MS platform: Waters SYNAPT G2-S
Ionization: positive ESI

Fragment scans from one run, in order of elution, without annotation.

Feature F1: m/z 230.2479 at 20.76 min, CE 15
|mass/charge|RelativeIntensity|
|---:|---:|
|130.0615|61|
|132.0855|42|
|146.0955|44|
|148.0780|42|
|154.0758|92|
|173.1071|61|
|176.0945|81|
|188.1211|100|
|188.1423|42|
|201.0460|69|
|201.0984|53|
|212.2338|69|
|212.2393|34|
|213.1067|58|
|215.0310|42|
|215.1532|64|

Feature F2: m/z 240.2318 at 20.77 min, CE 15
|mass/charge|RelativeIntensity|
|---:|---:|
|118.0655|23|
|120.0759|25|
|120.0807|32|
|128.0238|27|
|130.0609|26|
|136.1133|18|
|140.1107|41|
|149.0712|28|
|149.1058|52|
|151.1029|20|
|153.1292|29|
|156.0917|31|
|162.1043|22|
|169.0536|21|
|181.1363|28|
|186.1052|27|
|186.1356|26|
|195.1055|26|
|200.1272|27|
|215.1324|21|
|226.1219|21|
|240.2328|100|

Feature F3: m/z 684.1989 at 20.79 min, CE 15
|mass/charge|RelativeIntensity|
|---:|---:|
|147.0661|17|
|149.0440|11|
|207.0320|37|
|208.0329|9|
|221.0826|46|
|222.0834|11|
|266.9969|29|
|281.0509|21|
|324.9862|6|
|341.0177|100|
|342.0175|34|
|343.0103|13|
|355.0669|37|
|356.0685|10|
|357.0636|13|
|400.9760|7|
|401.9846|8|
|416.9849|7|
|429.0864|50|
|430.0885|22|
|431.0846|16|
|684.1947|20|

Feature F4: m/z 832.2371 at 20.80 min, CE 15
|mass/charge|RelativeIntensity|
|---:|---:|
|147.0635|8|
|147.0687|7|
|149.0451|8|
|207.0325|13|
|221.0793|10|
|221.0860|19|
|223.0815|5|
|266.9976|18|
|267.0039|5|
|268.0001|6|
|281.0503|61|
|282.0505|14|
|283.0485|12|
|326.9610|6|
|341.0193|22|
|342.0182|8|
|355.0700|100|
|356.0701|19|
|357.0666|7|
|415.0370|5|
|429.0858|6|
|812.2978|11|

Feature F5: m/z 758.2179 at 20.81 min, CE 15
|mass/charge|RelativeIntensity|
|---:|---:|
|147.0650|23|
|149.0474|6|
|207.0323|15|
|221.0830|25|
|222.0845|7|
|266.9940|6|
|281.0504|100|
|282.0505|27|
|283.0475|12|
|326.9642|21|
|341.0136|34|
|341.0208|19|
|342.0166|13|
|343.0149|7|
|355.0672|22|
|415.0316|20|
|416.0328|9|
|429.0798|8|
|429.0900|7|
|503.1039|7|
|504.1060|7|
|706.7453|6|

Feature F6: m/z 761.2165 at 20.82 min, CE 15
|mass/charge|RelativeIntensity|
|---:|---:|
|147.0669|25|
|148.0656|19|
|207.0308|26|
|208.0304|21|
|221.0831|37|
|223.0773|20|
|281.0507|100|
|282.0528|32|
|283.0487|64|
|284.0487|18|
|341.0104|19|
|341.0186|20|
|342.0084|15|
|342.0153|22|
|343.0131|27|
|343.0222|16|
|356.0619|13|
|357.0696|12|
|417.0322|30|
|430.0916|22|
|505.1030|21|
|761.2177|22|

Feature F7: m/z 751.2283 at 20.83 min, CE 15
|mass/charge|RelativeIntensity|
|---:|---:|
|112.8975|18|
|114.8933|14|
|126.9516|58|
|126.9811|16|
|127.1413|93|
|146.9229|17|
|236.1458|17|
|237.1478|15|
|260.7607|23|
|268.1386|24|
|283.2554|31|
|331.0848|20|
|369.4076|100|
|456.3601|28|
|459.1581|15|
|467.1589|19|
|480.3904|14|
|496.3985|21|
|555.4947|18|
|582.1392|15|
|608.6626|18|
|677.8071|15|

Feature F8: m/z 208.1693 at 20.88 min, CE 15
|mass/charge|RelativeIntensity|
|---:|---:|
|122.0582|3|
|123.0694|5|
|136.0769|3|
|148.0768|6|
|150.0907|4|
|151.0976|4|
|162.0902|10|
|165.1156|7|
|176.1068|22|
|177.1126|16|
|178.1234|47|
|179.1242|5|
|192.1331|18|
|192.1384|62|
|193.1460|63|
|193.1879|3|
|194.1466|5|
|208.1689|100|

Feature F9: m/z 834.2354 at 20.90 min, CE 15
|mass/charge|RelativeIntensity|
|---:|---:|
|147.0648|30|
|207.0309|32|
|221.0830|62|
|222.0852|22|
|223.0779|13|
|223.0852|11|
|266.9943|16|
|267.0013|13|
|267.9979|11|
|268.9969|11|
|281.0506|93|
|282.0481|21|
|283.0488|22|
|284.0527|12|
|341.0179|27|
|342.0161|20|
|343.0065|12|
|343.0220|11|
|355.0692|100|
|356.0671|89|
|357.0636|39|
|834.2352|33|

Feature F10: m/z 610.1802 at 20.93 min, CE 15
|mass/charge|RelativeIntensity|
|---:|---:|
|147.0650|21|
|149.0422|9|
|149.0468|8|
|207.0306|10|
|221.0823|53|
|221.0884|24|
|222.0844|11|
|266.9934|22|
|267.0002|63|
|268.0010|25|
|281.0508|73|
|282.0523|16|
|326.9651|23|
|355.0698|100|
|356.0679|40|
|357.0653|21|
|358.0687|15|
|400.9839|30|
|401.9825|11|
|402.9871|9|
|415.0412|7|
|610.1771|12|

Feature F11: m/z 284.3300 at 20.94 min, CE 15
|mass/charge|RelativeIntensity|
|---:|---:|
|114.0530|2|
|147.0792|2|
|149.1218|2|
|172.0981|4|
|187.1214|2|
|194.9727|3|
|196.9552|2|
|206.9947|2|
|225.1763|2|
|226.2114|3|
|227.1540|2|
|228.1210|2|
|239.1168|2|
|242.0767|2|
|243.0944|2|
|250.9673|7|
|255.1462|2|
|267.9977|2|
|268.9969|2|
|269.1044|3|
|270.0517|2|
|284.3315|100|

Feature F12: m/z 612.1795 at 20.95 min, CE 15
|mass/charge|RelativeIntensity|
|---:|---:|
|147.0662|56|
|148.0653|29|
|221.0816|47|
|222.0836|25|
|266.9980|100|
|268.0000|84|
|268.9969|49|
|281.0510|66|
|282.0487|27|
|282.0573|21|
|283.0453|22|
|328.9621|25|
|355.0683|94|
|356.0615|27|
|356.0701|75|
|357.0601|19|
|357.0666|56|
|358.0667|17|
|401.9836|14|
|402.9733|27|
|416.0360|21|
|521.9691|15|

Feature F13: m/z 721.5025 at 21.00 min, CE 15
|mass/charge|RelativeIntensity|
|---:|---:|
|113.8982|91|
|133.0524|70|
|140.1650|52|
|154.1631|67|
|225.0438|58|
|249.8334|53|
|251.0991|51|
|275.2011|54|
|339.2202|67|
|384.2600|91|
|401.0772|84|
|466.0765|53|
|487.1645|60|
|523.6149|70|
|582.2470|54|
|583.2726|54|
|583.4786|100|
|661.9349|51|
|694.5984|65|
|697.4815|51|
|707.1455|65|
|721.4961|70|

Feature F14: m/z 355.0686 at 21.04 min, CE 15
|mass/charge|RelativeIntensity|
|---:|---:|
|106.0642|23|
|111.0495|14|
|136.0886|12|
|248.9875|17|
|250.9595|49|
|250.9687|100|
|251.9624|31|
|251.9688|22|
|263.0937|21|
|266.9971|74|
|267.9977|34|
|268.9948|42|
|269.9730|18|
|269.9903|28|
|285.0092|44|
|324.3312|24|
|324.9868|31|
|327.1651|15|
|339.1761|19|
|341.0166|21|
|341.0254|13|
|341.2425|14|

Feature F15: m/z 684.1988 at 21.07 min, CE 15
|mass/charge|RelativeIntensity|
|---:|---:|
|147.0652|25|
|207.0316|39|
|208.0358|9|
|209.0303|8|
|221.0838|42|
|266.9973|29|
|281.0503|31|
|282.0500|9|
|324.9855|19|
|341.0161|100|
|342.0171|37|
|343.0113|13|
|343.0185|12|
|344.0144|9|
|355.0667|40|
|356.0702|19|
|400.9793|14|
|400.9910|8|
|429.0854|50|
|430.0889|27|
|431.0818|15|
|684.2012|8|

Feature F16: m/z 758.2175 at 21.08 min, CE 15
|mass/charge|RelativeIntensity|
|---:|---:|
|147.0639|17|
|147.0682|6|
|207.0317|20|
|221.0839|30|
|222.0862|9|
|266.9973|7|
|281.0500|100|
|282.0496|18|
|283.0492|12|
|324.9861|7|
|326.9620|8|
|326.9698|6|
|341.0175|40|
|342.0142|12|
|343.0154|6|
|355.0677|12|
|356.0681|5|
|415.0339|19|
|416.0353|7|
|429.0872|13|
|503.1073|10|
|758.2184|9|

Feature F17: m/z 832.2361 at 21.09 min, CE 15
|mass/charge|RelativeIntensity|
|---:|---:|
|147.0650|21|
|149.0449|7|
|207.0312|21|
|221.0853|41|
|222.0858|13|
|267.0001|41|
|267.9988|7|
|281.0507|70|
|282.0483|19|
|282.0551|5|
|283.0542|9|
|326.9659|15|
|341.0163|26|
|342.0214|7|
|355.0692|100|
|356.0694|34|
|357.0662|18|
|358.0637|5|
|400.9801|15|
|415.0363|5|
|429.0869|11|
|832.2386|7|

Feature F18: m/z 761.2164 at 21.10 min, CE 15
|mass/charge|RelativeIntensity|
|---:|---:|
|149.0630|11|
|207.0331|40|
|209.0299|27|
|221.0825|46|
|222.0812|22|
|223.0832|19|
|248.9815|12|
|281.0494|100|
|282.0491|80|
|283.0438|32|
|283.0525|37|
|284.0475|21|
|326.9672|20|
|328.9625|30|
|341.0168|30|
|342.0189|36|
|343.0131|50|
|357.0639|11|
|357.0749|11|
|419.0335|15|
|431.0878|12|
|505.1001|15|

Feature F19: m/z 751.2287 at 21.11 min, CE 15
|mass/charge|RelativeIntensity|
|---:|---:|
|112.8979|65|
|159.1187|56|
|190.1456|50|
|209.0959|76|
|221.2013|57|
|236.1448|100|
|367.2777|51|
|408.1816|43|
|434.2436|86|
|441.2732|41|
|474.3604|45|
|474.3777|57|
|494.4175|44|
|496.2743|56|
|509.3972|56|
|519.8659|44|
|552.1213|41|
|554.2456|44|
|590.9341|41|
|620.9671|46|
|705.4188|43|
|751.2319|59|

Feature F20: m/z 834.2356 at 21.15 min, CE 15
|mass/charge|RelativeIntensity|
|---:|---:|
|147.0661|40|
|149.0588|11|
|207.0318|14|
|221.0854|44|
|221.0917|9|
|222.0849|10|
|266.9965|23|
|267.9977|9|
|281.0491|95|
|282.0510|24|
|283.0448|31|
|341.0161|18|
|342.0217|10|
|343.0205|12|
|355.0699|100|
|356.0659|36|
|356.0749|23|
|357.0661|52|
|357.0798|10|
|358.0677|10|
|402.9797|12|
|834.2294|16|

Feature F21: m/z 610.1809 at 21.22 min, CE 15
|mass/charge|RelativeIntensity|
|---:|---:|
|147.0663|22|
|221.0831|42|
|222.0807|7|
|265.0190|10|
|266.0212|6|
|266.9976|76|
|267.9948|7|
|268.0024|5|
|268.9917|6|
|281.0506|46|
|282.0513|13|
|285.0117|6|
|326.9592|5|
|326.9674|7|
|355.0681|100|
|356.0690|26|
|357.0594|8|
|357.0697|22|
|400.9833|28|
|401.9799|6|
|402.9806|6|
|610.1803|6|

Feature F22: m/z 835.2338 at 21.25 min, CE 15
|mass/charge|RelativeIntensity|
|---:|---:|
|112.1221|20|
|147.0643|30|
|157.8496|24|
|207.0321|47|
|221.0823|70|
|221.0883|20|
|223.0812|39|
|266.9974|53|
|267.9983|31|
|268.9950|25|
|281.0514|66|
|282.0479|29|
|282.0557|14|
|283.0468|48|
|284.0524|16|
|326.9650|14|
|355.0702|100|
|356.0665|76|
|357.0601|36|
|357.0712|48|
|358.0674|44|
|835.2270|29|

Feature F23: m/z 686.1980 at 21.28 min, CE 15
|mass/charge|RelativeIntensity|
|---:|---:|
|147.0664|53|
|207.0326|37|
|208.0313|25|
|209.0297|28|
|221.0837|45|
|222.0852|24|
|266.9976|26|
|282.0509|25|
|324.9846|19|
|326.9874|22|
|341.0150|100|
|342.0162|91|
|343.0099|38|
|343.0182|42|
|355.0722|22|
|356.0685|54|
|357.0675|34|
|429.0863|42|
|430.0848|55|
|431.0848|39|
|432.0862|33|
|686.2023|18|

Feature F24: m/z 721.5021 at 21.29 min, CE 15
|mass/charge|RelativeIntensity|
|---:|---:|
|103.0396|30|
|112.8972|43|
|114.8946|36|
|136.1559|55|
|139.9167|32|
|147.0635|19|
|246.7814|29|
|264.1198|21|
|328.0864|23|
|335.1772|22|
|412.3736|24|
|426.1204|23|
|484.3993|27|
|486.4218|34|
|534.5254|35|
|559.6281|27|
|597.3853|22|
|685.0912|33|
|689.9442|27|
|695.5932|28|
|704.7267|22|
|721.5017|100|

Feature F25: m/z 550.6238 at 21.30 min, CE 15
|mass/charge|RelativeIntensity|
|---:|---:|
|162.8960|1|
|174.1812|1|
|176.8731|1|
|221.1832|1|
|283.2615|2|
|296.3293|2|
|298.3458|16|
|298.7687|1|
|299.3565|2|
|351.2232|1|
|384.1459|1|
|429.3478|1|
|439.1852|1|
|439.2034|1|
|443.8829|1|
|484.1936|1|
|490.8132|1|
|509.7814|1|
|510.3952|2|
|515.4648|1|
|528.4261|1|
|550.6234|100|

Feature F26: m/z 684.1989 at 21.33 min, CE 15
|mass/charge|RelativeIntensity|
|---:|---:|
|147.0657|25|
|207.0326|45|
|208.0317|8|
|209.0288|7|
|221.0837|50|
|267.0002|35|
|268.0021|6|
|281.0509|23|
|324.9854|15|
|341.0161|100|
|342.0171|30|
|343.0146|22|
|343.0238|8|
|355.0664|25|
|355.0747|10|
|356.0642|8|
|400.9855|15|
|429.0847|42|
|430.0796|10|
|430.0898|7|
|431.0894|8|
|684.1975|9|

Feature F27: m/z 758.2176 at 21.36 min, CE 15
|mass/charge|RelativeIntensity|
|---:|---:|
|147.0652|20|
|149.0451|8|
|207.0316|12|
|221.0849|27|
|222.0884|7|
|266.9983|15|
|281.0505|100|
|282.0503|29|
|283.0474|16|
|324.9842|6|
|326.9658|13|
|341.0174|48|
|342.0180|11|
|343.0128|6|
|355.0679|16|
|415.0330|16|
|429.0897|12|
|430.0892|6|
|431.0826|6|
|503.1038|13|
|505.1049|7|
|758.2157|10|

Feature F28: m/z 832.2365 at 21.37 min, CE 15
|mass/charge|RelativeIntensity|
|---:|---:|
|147.0648|20|
|207.0304|15|
|221.0842|64|
|222.0838|8|
|266.9974|29|
|268.0018|6|
|281.0494|72|
|282.0457|5|
|282.0527|12|
|283.0474|8|
|326.9615|8|
|341.0177|23|
|342.0170|8|
|343.0135|8|
|355.0690|100|
|356.0676|28|
|357.0683|16|
|400.9827|5|
|415.0352|14|
|429.0836|10|
|430.0876|5|
|832.2401|17|

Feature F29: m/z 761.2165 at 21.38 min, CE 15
|mass/charge|RelativeIntensity|
|---:|---:|
|112.8942|23|
|147.0662|40|
|208.0323|15|
|221.0831|22|
|222.0853|18|
|223.0765|16|
|267.9964|16|
|281.0493|100|
|282.0496|67|
|282.0544|37|
|283.0472|80|
|283.0554|16|
|284.0478|22|
|328.9640|15|
|342.0172|42|
|343.0145|65|
|344.0103|15|
|415.0355|16|
|431.0847|13|
|505.1005|16|
|761.2065|15|
|761.2213|67|

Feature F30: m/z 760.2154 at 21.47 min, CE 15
|mass/charge|RelativeIntensity|
|---:|---:|
|130.8578|15|
|147.0660|40|
|148.0675|13|
|207.0320|32|
|221.0839|39|
|266.9946|13|
|281.0490|100|
|282.0515|62|
|283.0471|40|
|326.9632|20|
|341.0175|34|
|342.0122|17|
|342.0215|15|
|343.0064|13|
|343.0141|11|
|355.0677|20|
|356.0699|15|
|416.0393|11|
|429.0855|15|
|430.0822|16|
|505.0949|14|
|760.2205|20|
